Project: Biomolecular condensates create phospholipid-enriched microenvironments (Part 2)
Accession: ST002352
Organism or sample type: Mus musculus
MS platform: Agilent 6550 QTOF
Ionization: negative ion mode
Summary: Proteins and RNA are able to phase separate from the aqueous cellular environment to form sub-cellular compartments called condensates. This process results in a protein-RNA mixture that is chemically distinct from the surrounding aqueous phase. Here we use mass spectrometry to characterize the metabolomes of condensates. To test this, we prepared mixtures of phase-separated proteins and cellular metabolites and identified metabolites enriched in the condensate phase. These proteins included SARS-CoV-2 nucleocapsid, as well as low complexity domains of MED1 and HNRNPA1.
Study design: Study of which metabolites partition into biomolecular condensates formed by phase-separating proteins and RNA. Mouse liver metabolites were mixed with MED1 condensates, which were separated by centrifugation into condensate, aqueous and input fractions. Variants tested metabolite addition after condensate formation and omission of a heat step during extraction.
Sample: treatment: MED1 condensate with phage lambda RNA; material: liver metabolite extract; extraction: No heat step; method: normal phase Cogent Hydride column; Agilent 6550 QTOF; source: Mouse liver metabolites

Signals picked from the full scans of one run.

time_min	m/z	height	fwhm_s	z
11.11	855.206	7.4e4	6	-
11.14	215.068	4.1e5	7	1
11.14	233.079	3.7e5	8	1
11.18	171.007	1.0e5	9	-
11.20	463.098	4.1e5	9	1
11.20	487.043	1.1e5	8	-
11.21	333.040	7.2e4	31	-
11.26	638.147	3.3e5	9	1
11.26	346.056	2.1e5	9	-
11.36	289.276	7.6e4	7	-
11.39	351.050	1.6e5	26	1
11.41	391.009	1.8e5	29	1
11.43	551.113	1.3e5	10	-
11.43	369.061	1.1e5	26	-
11.44	259.023	5.2e4	10	-
11.49	115.921	6.5e4	33	-
11.54	611.145	3.7e5	10	1
11.54	305.070	1.4e5	9	2
11.54	202.946	7.6e4	15	-
11.59	389.053	5.6e4	27	-
11.62	426.022	8.6e4	10	-
11.64	248.974	3.5e5	263	-
11.64	232.925	6.6e4	30	-
11.64	214.049	5.2e4	8	-
11.66	234.921	9.2e4	26	-
11.66	156.998	6.9e4	49	-
11.68	96.976	8.9e4	56	-
11.69	98.972	4.0e5	39	-
11.69	61.988	5.9e4	14	-
11.71	605.156	2.1e5	14	1
11.71	313.065	1.3e5	9	-
11.71	238.893	7.4e4	9	-
11.71	191.020	4.9e4	28	-
11.72	180.941	5.7e5	30	-
11.72	178.946	2.1e5	31	-
11.72	100.968	1.8e5	25	-
11.72	174.954	1.4e5	28	-
11.72	238.912	9.3e4	41	-
11.72	236.917	6.6e4	16	-
11.72	181.941	6.1e4	29	-
11.72	190.966	5.9e4	24	-
11.74	182.938	5.0e4	27	-
11.76	176.950	1.7e5	27	-
11.76	188.972	5.5e4	28	-
11.79	264.906	1.0e5	12	-
11.81	262.910	1.2e5	18	-
11.81	324.873	5.2e4	15	-
11.82	242.904	8.6e4	25	-
11.82	382.843	7.0e4	15	1
11.84	318.859	7.2e4	7	-
11.86	322.877	1.0e5	19	-
11.87	320.881	2.0e5	18	-
11.89	318.885	9.1e4	21	1
11.91	123.969	1.1e5	42	-
11.92	122.970	2.3e6	41	-
11.94	240.908	1.7e5	29	-
11.94	124.967	7.4e4	42	-
12.04	284.915	9.9e4	34	-
12.48	204.943	7.1e4	69	-
12.55	175.073	2.4e5	9	-
12.55	157.062	8.5e4	9	-
12.62	289.281	5.0e4	30	-
12.70	115.921	5.0e4	157	-
12.72	203.946	5.1e4	87	-
12.83	202.946	3.6e5	98	-
12.87	201.950	6.6e4	105	-
12.88	391.009	1.2e5	142	-
12.90	216.962	8.9e4	101	-
13.15	333.040	6.8e4	256	-
13.26	351.051	2.2e5	257	-
13.38	369.061	1.8e5	236	-
13.69	289.281	5.8e4	19	-
14.27	262.069	7.5e4	529	-
14.27	289.279	6.1e4	25	-
14.29	473.035	8.3e4	283	-
14.78	289.280	6.2e4	17	-
14.82	389.052	5.1e4	338	-
15.08	289.282	6.1e4	4	-
15.26	273.073	1.0e5	627	-
15.58	292.088	4.2e6	609	-
15.73	491.045	5.2e4	331	-
15.96	293.089	7.3e5	607	-
16.37	291.153	1.5e6	576	-
16.95	247.094	1.4e5	610	-
16.97	289.294	6.2e4	12	-
17.05	294.092	6.8e4	606	-
17.07	315.042	4.4e5	701	-
17.12	289.280	6.3e4	8	-
17.32	316.045	5.2e4	689	-
17.68	344.999	1.1e6	45	-
17.75	343.996	9.1e6	46	-
17.75	342.000	5.0e5	47	-
17.75	346.000	2.2e5	46	1
17.75	636.086	1.5e5	44	1
17.81	343.003	6.5e4	47	-
18.49	289.285	5.8e4	6	-
18.54	289.279	5.8e4	8	-
18.80	335.048	8.3e4	162	-
18.92	94.981	1.4e5	594	-
18.97	289.284	5.6e4	7	-
19.00	313.066	1.3e5	119	-
19.10	141.017	3.6e5	70	-
19.10	145.039	2.1e5	554	-
19.12	289.281	5.5e4	22	-
19.14	108.997	1.1e5	567	-
20.31	289.279	5.3e4	9	-
20.41	289.288	5.3e4	6	-
22.79	454.889	6.5e4	133	-
22.84	382.904	1.1e5	158	-
22.84	691.831	6.2e4	124	-
22.84	562.858	5.9e4	140	-
22.86	336.899	5.3e5	179	1
22.86	379.910	2.9e5	157	-
22.86	310.903	1.0e5	178	1
22.86	498.896	1.0e5	137	-
22.86	257.925	8.8e4	187	-
22.86	395.922	7.6e4	154	-
22.86	234.923	6.2e4	145	-
22.86	271.941	5.8e4	174	-
22.87	486.878	9.0e4	143	1
22.87	482.887	6.3e4	142	-
22.87	362.896	6.1e4	146	1
22.89	380.907	6.1e5	161	-
22.89	587.857	1.3e5	133	-
22.89	692.829	6.8e4	129	-
22.91	483.883	2.5e5	140	-
22.91	186.974	2.5e5	345	-
22.91	272.938	2.4e5	190	-
22.91	335.903	1.3e5	176	-
22.91	393.925	1.3e5	154	-
22.91	259.922	7.0e4	178	-
22.91	260.919	6.9e4	186	-
22.92	350.915	5.9e5	179	1
22.92	258.922	3.4e5	190	-
22.92	439.877	1.0e5	143	-
22.92	544.848	7.9e4	141	-
22.92	169.018	7.6e4	594	-
22.94	484.881	3.8e5	137	1
22.94	440.874	2.1e5	139	-
22.94	276.932	8.0e4	177	1
22.96	394.922	2.8e5	151	-
22.96	588.854	1.6e5	135	1
22.96	396.919	5.1e4	144	-
22.97	246.941	2.1e5	144	-
22.97	381.906	1.7e5	155	-
22.97	292.892	1.6e5	198	-
22.97	497.899	7.0e4	138	-
22.99	364.930	1.4e5	162	-
23.01	172.958	3.8e5	341	-
23.01	349.918	1.5e5	166	-
23.01	441.874	7.0e4	148	-
23.01	408.937	6.6e4	150	1
23.01	290.948	5.3e4	186	-
23.01	543.851	5.1e4	135	-
23.02	232.925	4.3e5	152	-
23.02	292.946	8.2e4	140	-
23.04	154.949	8.6e4	352	-
23.04	273.937	5.0e4	174	-
23.09	233.925	7.5e4	141	-
23.11	302.929	1.2e5	195	-
23.12	286.954	6.2e4	207	-
23.22	200.990	5.4e4	358	-
23.24	155.002	3.1e5	670	1
23.42	340.001	5.1e4	176	-
23.83	316.945	9.2e4	187	1
23.90	301.932	5.9e4	191	-
24.05	305.100	3.3e6	110	1
24.06	290.100	6.2e5	116	-
24.06	212.971	5.0e4	347	-
24.99	292.088	1.8e6	110	-
25.07	293.089	3.3e5	112	-
25.07	247.094	6.5e4	114	-
25.40	138.988	7.4e4	503	-
25.70	153.004	7.7e4	237	-
25.92	61.988	5.1e4	98	-
26.16	313.065	6.6e4	47	-
26.21	141.017	2.0e5	57	1
26.28	306.046	9.6e4	8	-
26.28	305.050	7.3e4	9	-
26.30	262.039	3.6e5	8	-
26.30	263.035	2.5e5	8	1
26.30	261.042	2.5e5	9	-
26.30	260.046	7.9e4	8	-
26.30	307.042	6.0e4	8	-
26.30	149.025	5.7e4	11	-
26.31	218.032	4.7e5	9	-
26.31	219.028	4.0e5	9	1
26.31	217.035	2.3e5	9	-
26.31	216.039	5.8e4	9	-
26.31	175.021	5.0e4	9	-
26.38	145.099	8.6e4	5	-
26.40	156.992	2.6e6	5	1
26.40	352.945	1.0e5	4	-
26.40	243.076	8.3e4	4	-
26.40	450.922	7.7e4	4	-
26.40	254.969	7.5e4	4	-
26.51	366.996	5.6e4	18	1
26.53	329.040	1.8e5	53	1
